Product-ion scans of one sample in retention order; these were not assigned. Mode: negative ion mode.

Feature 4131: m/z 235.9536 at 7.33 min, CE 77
M/Z: 59.014; 61.988; 71.014; 111.006; 112.002; 121.041; 136.002; 137.991; 138.988; 154.012; 154.062; 179.120
Int.: 5; 33; 11; 3; 1; 3; 3; 9; 2; 100; 3; 1

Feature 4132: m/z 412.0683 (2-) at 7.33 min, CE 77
M/Z: 96.970; 134.047; 158.925; 174.980; 211.001; 272.957; 331.013; 339.078; 346.055; 357.090; 398.114; 408.012; 478.081; 745.178
Int.: 17; 100; 23; 11; 15; 15; 9; 12; 9; 9; 9; 10; 14; 14

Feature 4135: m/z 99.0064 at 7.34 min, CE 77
M/Z: 40.335; 54.531; 55.019; 56.735; 59.014; 93.365
Int.: 2; 2; 4; 2; 100; 2

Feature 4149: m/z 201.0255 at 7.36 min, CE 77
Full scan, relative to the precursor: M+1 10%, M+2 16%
M/Z: 59.014; 157.036; 159.015; 162.815; 201.026
Int.: 100; 6; 2; 1; 10

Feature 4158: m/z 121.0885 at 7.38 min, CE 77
M/Z: 57.009; 93.035; 121.089
Int.: 1; 1; 100

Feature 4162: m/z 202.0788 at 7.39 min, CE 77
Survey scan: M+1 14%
M/Z: 59.014; 61.988; 72.021; 110.058; 159.034
Int.: 100; 13; 7; 8; 8

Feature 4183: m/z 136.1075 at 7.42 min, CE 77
M/Z: 45.026; 65.999; 66.010; 73.021; 73.996; 74.024; 78.959; 92.034; 92.050; 94.980; 108.046; 109.942; 118.014; 136.108
Int.: 2; 1; 3; 7; 2; 7; 64; 1; 2; 3; 13; 15; 33; 100

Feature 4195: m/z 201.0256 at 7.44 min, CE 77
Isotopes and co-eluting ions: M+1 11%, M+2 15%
M/Z: 59.014; 61.988; 62.964; 78.959; 105.966; 142.036; 157.036; 158.893; 159.015; 201.026
Int.: 100; 1; 2; 2; 1; 1; 7; 2; 1; 11

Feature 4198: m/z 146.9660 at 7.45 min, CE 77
M/Z: 45.994; 57.035; 61.988; 85.030; 87.009; 101.025; 103.040; 103.060; 103.957; 129.020; 146.966
Int.: 3; 3; 100; 3; 1; 2; 1; 1; 1; 5; 1

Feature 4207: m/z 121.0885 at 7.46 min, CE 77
M/Z: 64.904; 66.015; 121.089
Int.: 1; 1; 100

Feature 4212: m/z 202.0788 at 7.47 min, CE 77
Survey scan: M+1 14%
M/Z: 51.917; 55.945; 58.056; 59.014; 71.029; 98.037; 121.084; 149.106; 159.035; 161.013
Int.: 7; 8; 7; 100; 7; 7; 7; 7; 8; 8

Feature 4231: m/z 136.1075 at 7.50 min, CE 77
M/Z: 45.026; 66.010; 73.021; 73.997; 74.024; 75.000; 77.937; 78.959; 92.050; 94.981; 108.045; 109.942; 118.014; 136.107
Int.: 2; 4; 7; 2; 7; 2; 1; 64; 1; 2; 14; 12; 25; 100

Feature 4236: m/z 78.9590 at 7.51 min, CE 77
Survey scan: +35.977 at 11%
M/Z: 62.964; 76.071; 78.959
Int.: 1; 1; 100

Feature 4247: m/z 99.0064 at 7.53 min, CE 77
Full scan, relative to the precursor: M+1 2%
M/Z: 41.003; 59.014; 66.051; 99.009
Int.: 2; 100; 2; 6

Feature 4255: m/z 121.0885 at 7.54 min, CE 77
M/Z: 41.003; 61.989; 83.025; 121.089
Int.: 1; 1; 1; 100

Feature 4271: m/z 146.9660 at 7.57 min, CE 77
M/Z: 45.993; 61.988; 85.029; 129.020; 146.966
Int.: 3; 100; 1; 3; 2

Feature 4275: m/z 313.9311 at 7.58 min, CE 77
M/Z: 61.988; 78.959; 197.958; 241.871
Int.: 100; 4; 2; 1

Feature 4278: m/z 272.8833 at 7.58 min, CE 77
M/Z: 64.998; 76.970; 78.959; 99.926; 107.142; 116.929; 117.929; 154.948; 157.031; 177.903; 182.040; 254.873; 255.135; 272.883
Int.: 1; 2; 4; 40; 2; 100; 1; 4; 2; 2; 2; 3; 2; 16

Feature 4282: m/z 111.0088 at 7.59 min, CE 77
M/Z: 41.003; 41.999; 65.999; 67.019; 78.959; 83.014; 111.009
Int.: 3; 10; 1; 9; 100; 2; 25

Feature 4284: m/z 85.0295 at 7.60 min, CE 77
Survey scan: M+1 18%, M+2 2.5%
M/Z: 61.085; 81.106; 85.030
Int.: 2; 3; 100

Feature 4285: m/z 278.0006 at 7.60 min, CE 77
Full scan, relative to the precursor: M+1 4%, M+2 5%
M/Z: 61.988; 62.937; 78.959; 150.106
Int.: 100; 4; 8; 3

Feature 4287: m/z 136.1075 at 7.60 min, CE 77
M/Z: 66.010; 73.021; 74.024; 75.000; 76.970; 78.959; 92.035; 93.035; 94.981; 107.933; 108.046; 109.942; 118.014; 136.108
Int.: 2; 4; 6; 2; 1; 52; 2; 1; 3; 1; 11; 14; 16; 100

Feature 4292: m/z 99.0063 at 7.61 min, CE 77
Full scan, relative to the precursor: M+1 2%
M/Z: 59.014; 81.953; 99.009
Int.: 100; 29; 4

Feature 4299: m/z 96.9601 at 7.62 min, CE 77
M/Z: 79.957; 96.960
Int.: 21; 100

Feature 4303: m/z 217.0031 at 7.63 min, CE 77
M/Z: 59.014; 79.957; 96.960; 174.993; 217.003
Int.: 5; 22; 100; 1; 1

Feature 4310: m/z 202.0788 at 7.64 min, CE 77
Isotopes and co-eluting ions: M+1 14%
M/Z: 59.014; 66.410; 72.369; 99.778; 124.908; 133.770; 158.605; 176.661
Int.: 100; 19; 17; 16; 15; 19; 17; 18

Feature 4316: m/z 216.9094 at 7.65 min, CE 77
M/Z: 59.014; 79.957; 96.960; 174.993; 216.909
Int.: 6; 21; 100; 1; 1

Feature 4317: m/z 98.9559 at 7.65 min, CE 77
M/Z: 59.014; 79.957; 81.953; 81.962; 98.956
Int.: 3; 1; 19; 3; 100

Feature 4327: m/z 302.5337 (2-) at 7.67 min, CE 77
M/Z: 78.959; 96.960; 96.970; 98.956; 111.020; 115.004; 133.014; 158.925; 176.936; 262.013; 272.958; 282.039; 300.049; 563.070
Int.: 100; 10; 16; 3; 38; 3; 6; 15; 5; 3; 3; 15; 5; 5

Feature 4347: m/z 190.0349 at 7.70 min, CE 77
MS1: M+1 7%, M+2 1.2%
M/Z: 83.041; 87.009; 101.052; 111.009; 127.031; 145.042; 190.035
Int.: 2; 1; 100; 2; 11; 15; 2

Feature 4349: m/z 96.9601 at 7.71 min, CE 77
M/Z: 78.959; 79.957; 96.960
Int.: 25; 23; 100

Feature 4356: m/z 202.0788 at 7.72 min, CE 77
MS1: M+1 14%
M/Z: 59.014; 71.942; 138.106; 152.095
Int.: 100; 7; 7; 8

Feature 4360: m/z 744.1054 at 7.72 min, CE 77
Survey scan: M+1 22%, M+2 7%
M/Z: 78.959; 96.970; 134.047; 211.001; 240.929; 294.939; 312.950; 328.045; 346.055; 368.037; 429.993; 448.004; 490.015; 562.036
Int.: 100; 5; 12; 10; 4; 6; 17; 4; 10; 4; 11; 27; 13; 13

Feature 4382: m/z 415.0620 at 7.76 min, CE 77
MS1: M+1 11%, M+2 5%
M/Z: 56.973; 78.959; 96.970; 152.996; 171.006; 192.212; 241.012; 259.023; 280.993; 333.022; 333.060; 355.028
Int.: 1; 100; 5; 39; 5; 1; 27; 1; 2; 2; 76; 3

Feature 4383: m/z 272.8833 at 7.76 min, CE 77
M/Z: 76.970; 78.959; 99.926; 116.929; 154.947; 159.893; 177.903; 236.862; 254.872; 272.883
Int.: 2; 3; 36; 100; 2; 1; 2; 2; 4; 15

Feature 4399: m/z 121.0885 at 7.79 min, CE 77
M/Z: 41.999; 66.916; 121.089
Int.: 1; 1; 100

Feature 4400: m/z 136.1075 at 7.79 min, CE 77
M/Z: 51.912; 66.010; 73.021; 74.024; 75.000; 78.959; 92.050; 94.981; 108.046; 109.942; 110.981; 118.014; 136.108
Int.: 1; 3; 3; 4; 2; 54; 2; 3; 13; 22; 1; 15; 100

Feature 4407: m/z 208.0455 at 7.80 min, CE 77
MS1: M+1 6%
M/Z: 73.057; 78.959; 83.041; 87.009; 91.114; 101.052; 103.031; 106.099; 127.031; 128.035; 145.042; 190.035; 208.045
Int.: 25; 1; 3; 37; 1; 23; 20; 1; 78; 100; 3; 3; 14

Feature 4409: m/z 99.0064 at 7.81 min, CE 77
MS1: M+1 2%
M/Z: 59.014; 59.933; 78.053; 80.998; 99.009
Int.: 100; 3; 3; 3; 4

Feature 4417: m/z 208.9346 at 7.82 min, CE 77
M/Z: 59.014; 74.060; 78.959; 85.030; 87.009; 88.012; 96.970; 102.055; 103.031; 121.030; 127.032; 128.035; 129.038
Int.: 2; 3; 100; 3; 3; 4; 3; 4; 3; 5; 2; 21; 14

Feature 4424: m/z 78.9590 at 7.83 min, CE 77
M/Z: 62.964; 78.959
Int.: 2; 100

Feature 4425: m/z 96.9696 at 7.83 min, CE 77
M/Z: 41.980; 78.959; 79.957; 96.970
Int.: 1; 100; 41; 46

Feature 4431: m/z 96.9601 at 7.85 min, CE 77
M/Z: 63.030; 78.959; 79.957; 96.960
Int.: 1; 39; 24; 100

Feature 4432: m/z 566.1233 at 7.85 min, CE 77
M/Z: 78.959; 96.970; 111.020; 128.035; 143.046; 158.925; 211.001; 241.012; 242.015; 272.957; 306.077; 323.029; 324.032; 385.987
Int.: 100; 19; 3; 3; 3; 8; 3; 6; 3; 3; 3; 17; 25; 3

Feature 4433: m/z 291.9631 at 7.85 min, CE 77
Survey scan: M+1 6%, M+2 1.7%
M/Z: 78.959; 136.965
Int.: 56; 100

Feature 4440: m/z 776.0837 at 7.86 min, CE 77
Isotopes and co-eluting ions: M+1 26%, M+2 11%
M/Z: 96.970; 111.020; 130.937; 138.980; 158.925; 222.190; 241.012; 272.958; 323.029; 342.180; 382.815; 384.984; 565.049; 658.198
Int.: 37; 9; 6; 8; 17; 6; 18; 10; 100; 7; 21; 10; 33; 7

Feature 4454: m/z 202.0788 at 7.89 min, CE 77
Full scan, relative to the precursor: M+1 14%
M/Z: 46.750; 47.486; 54.117; 59.014; 61.404; 78.959; 88.250; 94.397; 143.513; 148.618; 181.820
Int.: 6; 6; 6; 100; 7; 14; 6; 7; 7; 7; 6

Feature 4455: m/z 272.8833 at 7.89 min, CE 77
M/Z: 72.993; 76.970; 78.959; 96.970; 99.926; 116.929; 154.948; 159.893; 177.903; 236.863; 254.872; 272.883
Int.: 1; 2; 15; 14; 36; 100; 2; 2; 2; 2; 5; 16

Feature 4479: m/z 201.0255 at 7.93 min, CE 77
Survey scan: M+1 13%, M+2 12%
M/Z: 59.014; 62.964; 64.956; 78.959; 92.920; 93.035; 114.025; 118.942; 119.017; 135.945; 157.036; 159.015; 201.025
Int.: 100; 3; 1; 9; 1; 1; 1; 1; 1; 1; 6; 1; 11

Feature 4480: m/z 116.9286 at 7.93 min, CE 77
M/Z: 59.014; 73.030; 73.057; 99.926; 116.929
Int.: 3; 4; 1; 35; 100

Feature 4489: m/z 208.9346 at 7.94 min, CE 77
M/Z: 52.044; 73.057; 78.959; 87.009; 88.012; 94.088; 110.125; 121.030; 122.858; 128.034; 129.038; 154.947; 181.889; 186.813
Int.: 20; 25; 79; 27; 32; 21; 19; 85; 22; 100; 76; 25; 21; 21

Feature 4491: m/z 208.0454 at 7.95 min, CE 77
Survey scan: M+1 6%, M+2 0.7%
M/Z: 56.897; 60.064; 73.057; 78.959; 79.018; 83.041; 87.009; 101.052; 103.031; 127.031; 128.035; 145.042; 190.035; 208.046
Int.: 1; 1; 22; 2; 2; 3; 40; 23; 17; 72; 100; 3; 2; 16

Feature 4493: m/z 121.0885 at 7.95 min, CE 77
M/Z: 59.014; 79.950; 93.034; 96.990; 121.089
Int.: 1; 1; 2; 1; 100

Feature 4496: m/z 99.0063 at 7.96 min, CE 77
M/Z: 57.040; 59.014
Int.: 2; 100

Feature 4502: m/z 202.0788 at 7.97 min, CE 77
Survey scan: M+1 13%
M/Z: 59.014; 61.988; 81.978; 82.960; 98.015; 100.032; 126.865; 138.049; 159.033; 193.778
Int.: 100; 10; 6; 7; 6; 5; 6; 5; 7; 5

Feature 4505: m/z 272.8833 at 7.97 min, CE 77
M/Z: 76.970; 78.959; 96.970; 99.926; 116.929; 117.929; 143.046; 154.947; 159.892; 177.903; 236.862; 254.873; 272.883
Int.: 4; 7; 4; 37; 100; 2; 1; 2; 1; 2; 2; 4; 14

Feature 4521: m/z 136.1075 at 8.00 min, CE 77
M/Z: 66.010; 73.021; 74.024; 78.959; 80.965; 92.051; 94.981; 108.046; 109.942; 118.014; 136.108
Int.: 5; 1; 1; 48; 1; 2; 3; 14; 21; 9; 100

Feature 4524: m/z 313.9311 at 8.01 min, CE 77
M/Z: 61.988; 78.959; 197.958
Int.: 100; 9; 1

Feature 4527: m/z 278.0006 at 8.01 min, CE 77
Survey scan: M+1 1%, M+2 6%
M/Z: 61.988; 78.959; 130.844; 244.084
Int.: 100; 11; 2; 2

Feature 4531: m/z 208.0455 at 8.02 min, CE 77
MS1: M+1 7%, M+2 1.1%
M/Z: 73.057; 83.041; 87.009; 101.052; 102.055; 103.031; 118.050; 127.031; 128.035; 145.042; 146.045; 172.025; 190.035; 208.045
Int.: 38; 4; 66; 28; 2; 30; 1; 100; 90; 3; 2; 2; 5; 22

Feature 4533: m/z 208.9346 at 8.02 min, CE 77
M/Z: 73.057; 76.970; 78.959; 87.009; 88.012; 102.055; 103.031; 104.035; 106.943; 111.896; 115.902; 121.029; 128.034; 129.038
Int.: 16; 16; 35; 28; 37; 23; 18; 13; 9; 10; 10; 52; 100; 58

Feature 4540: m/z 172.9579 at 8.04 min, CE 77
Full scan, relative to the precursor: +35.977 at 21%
M/Z: 59.967; 75.962; 76.970; 85.029; 94.981; 154.947; 172.958
Int.: 1; 1; 26; 1; 2; 100; 10

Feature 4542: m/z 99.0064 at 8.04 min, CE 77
M/Z: 59.014; 84.048; 92.913; 99.009
Int.: 100; 3; 2; 3

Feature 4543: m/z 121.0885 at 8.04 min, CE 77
M/Z: 52.655; 56.351; 68.444; 71.985; 84.711; 100.281; 121.089
Int.: 1; 1; 1; 1; 2; 1; 100

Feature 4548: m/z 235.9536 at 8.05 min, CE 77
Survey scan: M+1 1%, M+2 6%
M/Z: 59.014; 61.988; 76.970; 78.959; 116.929; 121.041; 122.025; 137.991; 154.013; 154.062
Int.: 5; 100; 1; 2; 2; 4; 1; 4; 3; 5

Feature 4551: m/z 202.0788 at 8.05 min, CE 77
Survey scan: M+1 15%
M/Z: 59.014; 64.961; 132.031; 159.033
Int.: 100; 5; 8; 7

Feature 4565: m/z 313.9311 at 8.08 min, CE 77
M/Z: 52.017; 59.014; 61.988; 66.900; 78.959; 121.030; 123.165; 152.041; 197.958; 198.955; 242.873; 286.790; 294.021
Int.: 1; 2; 100; 1; 14; 2; 1; 1; 10; 3; 2; 1; 1

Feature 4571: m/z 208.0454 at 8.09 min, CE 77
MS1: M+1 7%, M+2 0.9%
M/Z: 73.057; 83.041; 87.009; 101.052; 102.055; 103.031; 127.031; 128.035; 130.999; 145.042; 146.045; 172.024; 190.035; 208.045
Int.: 36; 4; 75; 30; 1; 34; 100; 93; 1; 3; 2; 2; 7; 25

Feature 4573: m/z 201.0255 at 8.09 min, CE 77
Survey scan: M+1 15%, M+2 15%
M/Z: 59.014; 62.913; 62.964; 78.959; 79.957; 93.035; 118.942; 157.036; 159.015; 180.102; 201.026
Int.: 100; 1; 2; 11; 2; 2; 1; 5; 2; 1; 8

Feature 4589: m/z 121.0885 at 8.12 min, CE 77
M/Z: 41.998; 42.009; 81.894; 93.035; 121.089
Int.: 1; 1; 1; 2; 100

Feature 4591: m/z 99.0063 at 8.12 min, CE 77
M/Z: 59.014; 66.056; 99.009
Int.: 100; 2; 5

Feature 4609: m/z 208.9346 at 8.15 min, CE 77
M/Z: 73.057; 74.060; 78.959; 84.045; 87.009; 88.012; 102.056; 103.031; 104.035; 121.030; 127.031; 128.035; 129.038; 191.039
Int.: 17; 17; 29; 7; 18; 37; 20; 19; 13; 20; 14; 100; 59; 6

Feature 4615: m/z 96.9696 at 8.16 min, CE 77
M/Z: 78.959; 79.957; 96.970
Int.: 100; 3; 43

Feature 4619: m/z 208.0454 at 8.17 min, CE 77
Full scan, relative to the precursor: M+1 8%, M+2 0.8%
M/Z: 69.026; 73.057; 83.041; 87.009; 88.012; 101.052; 103.031; 127.031; 128.034; 145.042; 146.045; 172.024; 190.035; 208.045
Int.: 1; 34; 4; 63; 1; 29; 30; 100; 88; 3; 1; 2; 5; 23

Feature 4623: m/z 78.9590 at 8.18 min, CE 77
M/Z: 62.964; 78.959
Int.: 1; 100

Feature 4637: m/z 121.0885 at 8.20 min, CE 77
M/Z: 56.450; 61.122; 66.473; 70.694; 73.704; 76.212; 78.984; 98.766; 110.837; 114.552; 117.456; 121.089
Int.: 1; 1; 1; 1; 1; 1; 1; 1; 1; 1; 1; 100

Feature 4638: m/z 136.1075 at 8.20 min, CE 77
M/Z: 44.934; 65.002; 66.010; 73.020; 74.024; 78.959; 92.051; 94.981; 108.046; 109.942; 118.014; 136.108
Int.: 1; 1; 4; 3; 2; 69; 1; 4; 15; 25; 10; 100

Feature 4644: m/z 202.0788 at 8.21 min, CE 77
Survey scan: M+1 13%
M/Z: 59.014; 78.959; 107.906; 108.982; 127.917; 159.033
Int.: 100; 5; 5; 5; 5; 6

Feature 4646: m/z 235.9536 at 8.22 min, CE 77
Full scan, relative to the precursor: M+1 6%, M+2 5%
M/Z: 59.014; 61.988; 71.982; 76.970; 78.959; 116.929; 121.041; 137.991; 138.988; 146.143; 154.013; 154.062; 179.120; 198.034
Int.: 7; 100; 1; 1; 8; 3; 6; 7; 2; 1; 2; 3; 1; 1

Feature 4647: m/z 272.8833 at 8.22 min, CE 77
M/Z: 76.970; 78.959; 96.970; 99.926; 116.929; 117.928; 154.947; 177.903; 236.862; 254.872; 272.883
Int.: 2; 3; 2; 35; 100; 1; 2; 3; 2; 3; 14

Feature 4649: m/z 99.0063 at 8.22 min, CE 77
M/Z: 55.019; 59.014; 70.919; 70.958; 82.918
Int.: 4; 100; 2; 3; 3

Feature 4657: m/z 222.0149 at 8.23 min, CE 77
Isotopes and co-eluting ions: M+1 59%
M/Z: 54.965; 59.014; 62.964; 78.959; 89.039; 92.033; 96.030; 100.952; 140.012
Int.: 1; 4; 1; 100; 1; 1; 1; 1; 44

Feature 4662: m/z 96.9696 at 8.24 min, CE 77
M/Z: 78.959; 79.957; 96.970
Int.: 100; 4; 47

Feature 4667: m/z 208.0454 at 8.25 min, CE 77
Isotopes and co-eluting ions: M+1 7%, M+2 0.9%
M/Z: 59.014; 69.026; 73.057; 78.959; 83.041; 87.009; 101.052; 103.031; 127.031; 128.035; 145.042; 172.024; 190.035; 208.045
Int.: 1; 1; 35; 1; 5; 60; 27; 31; 100; 95; 4; 2; 7; 22

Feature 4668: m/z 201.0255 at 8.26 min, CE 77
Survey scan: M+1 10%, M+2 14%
M/Z: 59.014; 62.964; 78.959; 93.035; 135.945; 157.035; 159.015; 201.025
Int.: 100; 4; 12; 2; 2; 5; 2; 10

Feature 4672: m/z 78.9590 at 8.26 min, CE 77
M/Z: 62.964; 78.959
Int.: 1; 100

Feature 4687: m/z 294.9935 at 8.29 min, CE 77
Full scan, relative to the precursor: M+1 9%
M/Z: 78.919; 78.959; 111.009; 112.012; 129.020; 138.980; 138.987; 154.999; 155.016; 174.947; 199.005; 258.914; 276.869; 294.993
Int.: 7; 53; 100; 5; 4; 6; 4; 14; 4; 5; 11; 4; 5; 20

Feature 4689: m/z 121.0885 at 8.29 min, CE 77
M/Z: 48.906; 65.029; 107.143; 121.089
Int.: 1; 1; 1; 100

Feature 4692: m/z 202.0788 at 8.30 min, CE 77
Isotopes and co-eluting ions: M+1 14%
M/Z: 59.014; 65.952; 89.112; 114.141; 116.898; 131.856; 175.900
Int.: 100; 4; 4; 3; 4; 4; 4

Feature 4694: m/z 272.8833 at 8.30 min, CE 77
M/Z: 76.970; 78.959; 96.970; 99.926; 116.929; 117.929; 154.947; 159.893; 177.903; 236.862; 254.873; 272.883
Int.: 2; 4; 3; 34; 100; 2; 2; 1; 2; 2; 4; 15

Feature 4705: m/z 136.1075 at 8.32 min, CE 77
M/Z: 55.042; 62.964; 66.010; 73.021; 74.024; 76.970; 78.959; 92.051; 94.981; 108.046; 109.942; 118.014; 136.108
Int.: 1; 1; 1; 2; 3; 1; 85; 2; 2; 13; 38; 8; 100

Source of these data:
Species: Mus musculus
Mass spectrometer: Thermo orbitrap exploris 240
Time: 2 h
Treatment: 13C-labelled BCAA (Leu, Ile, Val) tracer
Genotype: MBC knockout
Material: differentiated brown adipocytes
Sample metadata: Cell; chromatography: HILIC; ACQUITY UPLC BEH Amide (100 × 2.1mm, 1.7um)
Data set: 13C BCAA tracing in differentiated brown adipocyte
